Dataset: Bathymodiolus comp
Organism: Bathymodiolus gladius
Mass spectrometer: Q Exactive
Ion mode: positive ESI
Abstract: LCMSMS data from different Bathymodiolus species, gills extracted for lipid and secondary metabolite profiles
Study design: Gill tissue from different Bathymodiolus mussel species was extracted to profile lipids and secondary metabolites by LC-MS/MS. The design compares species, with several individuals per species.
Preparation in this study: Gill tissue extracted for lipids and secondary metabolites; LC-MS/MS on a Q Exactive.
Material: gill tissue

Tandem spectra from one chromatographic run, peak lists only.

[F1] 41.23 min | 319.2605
  135.117,4
  180.864,7
  228.839,17
  242.864,10
  246.850,8
  257.230,5
  260.875,69
  261.877,10
  272.829,9
  286.854,14
  290.840,100
  291.841,12
  304.864,61
  305.865,11

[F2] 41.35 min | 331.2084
  98.985,16
  240.866,4
  258.877,23
  268.263,12
  269.267,82
  270.270,12
  284.856,7
  302.867,24
  303.868,2
  331.209,100

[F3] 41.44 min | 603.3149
  59.050,2
  80.948,2
  89.060,2
  90.977,6
  93.070,2
  106.065,1
  185.115,2
  195.950,2
  420.260,1
  483.362,3
  603.311,100

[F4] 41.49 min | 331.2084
  98.985,15
  178.866,2
  240.866,4
  258.877,19
  259.877,2
  268.263,12
  269.267,77
  270.269,11
  284.856,6
  302.867,24
  303.867,3
  331.209,100

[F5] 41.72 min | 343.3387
  73.046,7
  75.025,8
  77.041,12
  91.056,28
  93.035,37
  105.072,13
  119.087,6
  243.083,6
  270.875,6
  274.872,7
  282.243,100
  282.278,9
  283.245,8
  333.249,9

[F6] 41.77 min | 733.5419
  59.050,17
  85.075,1
  86.097,2
  89.060,3
  90.977,8
  117.091,2
  164.007,2
  184.073,50
  250.905,2
  293.915,2
  617.888,2
  733.544,100

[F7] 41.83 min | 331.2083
  98.984,15
  176.989,2
  240.866,4
  258.877,22
  259.878,2
  268.263,13
  269.266,82
  270.270,12
  284.856,7
  302.867,27
  303.868,3
  331.208,100

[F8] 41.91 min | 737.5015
  59.050,4
  83.085,2
  85.019,2
  90.977,9
  102.114,2
  162.850,2
  205.106,2
  244.127,2
  329.914,2
  395.759,2
  545.067,2
  600.887,2
  650.946,2
  737.503,100

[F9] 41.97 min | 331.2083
  98.984,16
  176.989,2
  178.866,2
  240.867,4
  258.877,21
  259.876,2
  268.263,12
  269.266,79
  270.270,12
  284.856,7
  302.866,27
  303.867,3
  331.208,100

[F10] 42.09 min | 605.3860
  57.070,1
  59.050,2
  72.901,1
  90.977,4
  104.123,1
  385.053,1
  605.387,100

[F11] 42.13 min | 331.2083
  98.985,16
  240.866,4
  258.877,20
  259.877,2
  268.263,13
  269.267,79
  270.270,12
  284.856,6
  302.867,23
  303.868,2
  331.209,100

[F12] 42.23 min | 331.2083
  98.985,16
  240.866,3
  258.877,18
  259.876,2
  268.263,12
  269.267,80
  270.270,11
  284.856,6
  302.867,22
  303.867,2
  331.209,100

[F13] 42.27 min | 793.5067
  57.034,2
  59.050,19
  90.977,4
  158.964,3
  167.872,2
  204.834,2
  266.226,2
  275.185,2
  291.834,2
  468.357,2
  481.277,9
  535.322,4
  681.379,5
  793.506,100

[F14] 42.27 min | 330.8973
  98.985,16
  240.866,2
  258.877,16
  268.263,14
  269.267,100
  270.270,10
  284.856,5
  302.867,20

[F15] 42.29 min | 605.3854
  59.050,1
  80.948,1
  90.977,5
  145.887,1
  160.910,1
  286.778,1
  537.956,2
  605.387,100

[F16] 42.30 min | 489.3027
  67.083,3
  90.977,1
  270.877,1
  272.873,2
  334.804,2
  336.803,5
  337.799,1
  338.799,2
  340.797,2
  362.781,3
  364.778,3
  366.776,2
  409.227,5
  489.300,100

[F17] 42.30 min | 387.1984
  57.071,8
  60.082,8
  90.977,6
  149.023,25
  212.952,22
  247.094,18
  256.942,21
  263.089,16
  274.953,100
  287.146,88
  297.167,6
  321.141,7
  372.762,6
  387.197,49

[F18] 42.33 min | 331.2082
  98.985,15
  240.866,4
  258.877,19
  259.878,2
  268.263,12
  269.267,77
  270.270,11
  284.856,7
  302.867,23
  303.867,2
  331.209,100

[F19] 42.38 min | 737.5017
  59.050,4
  80.948,2
  90.977,13
  92.996,2
  367.324,2
  379.734,2
  437.267,2
  449.118,2
  516.021,2
  737.502,100

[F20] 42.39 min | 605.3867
  90.977,5
  330.864,1
  364.781,2
  605.388,100

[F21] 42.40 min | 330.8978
  98.985,15
  240.866,3
  257.880,2
  258.877,17
  268.263,14
  269.267,100
  270.270,9
  284.856,5
  302.867,21

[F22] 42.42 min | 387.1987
  57.071,6
  60.082,7
  66.898,7
  90.977,9
  149.023,28
  212.952,21
  247.094,17
  256.942,21
  263.089,16
  274.953,100
  287.146,97
  297.167,7
  321.140,7
  387.197,54

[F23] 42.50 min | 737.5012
  59.050,5
  70.008,2
  84.948,2
  90.977,8
  460.163,2
  737.503,100

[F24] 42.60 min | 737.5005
  59.050,4
  84.025,2
  90.977,11
  109.871,2
  131.960,2
  343.713,2
  737.502,100

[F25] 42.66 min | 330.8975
  98.985,16
  240.866,3
  258.877,17
  268.263,15
  269.267,100
  270.270,9
  284.856,6
  301.870,2
  302.867,21

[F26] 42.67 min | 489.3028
  90.977,1
  270.875,1
  272.872,1
  334.804,1
  336.804,3
  338.798,2
  340.796,2
  362.783,3
  364.778,2
  366.776,2
  377.185,1
  409.229,5
  445.264,1
  489.300,100

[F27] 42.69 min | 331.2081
  98.985,14
  178.866,2
  240.866,4
  258.877,20
  259.877,2
  268.263,12
  269.267,75
  270.270,11
  284.856,7
  302.867,23
  303.868,2
  331.209,100

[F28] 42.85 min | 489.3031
  89.060,1
  90.977,2
  270.875,2
  334.804,1
  336.802,4
  338.801,2
  340.796,2
  360.780,1
  362.781,2
  364.779,2
  366.776,1
  409.227,5
  445.270,1
  489.300,100

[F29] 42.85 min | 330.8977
  98.985,16
  240.866,3
  258.877,18
  268.263,13
  269.267,100
  270.270,9
  284.856,6
  301.871,2
  302.867,22

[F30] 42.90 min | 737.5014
  59.050,3
  89.060,2
  90.977,12
  737.502,100
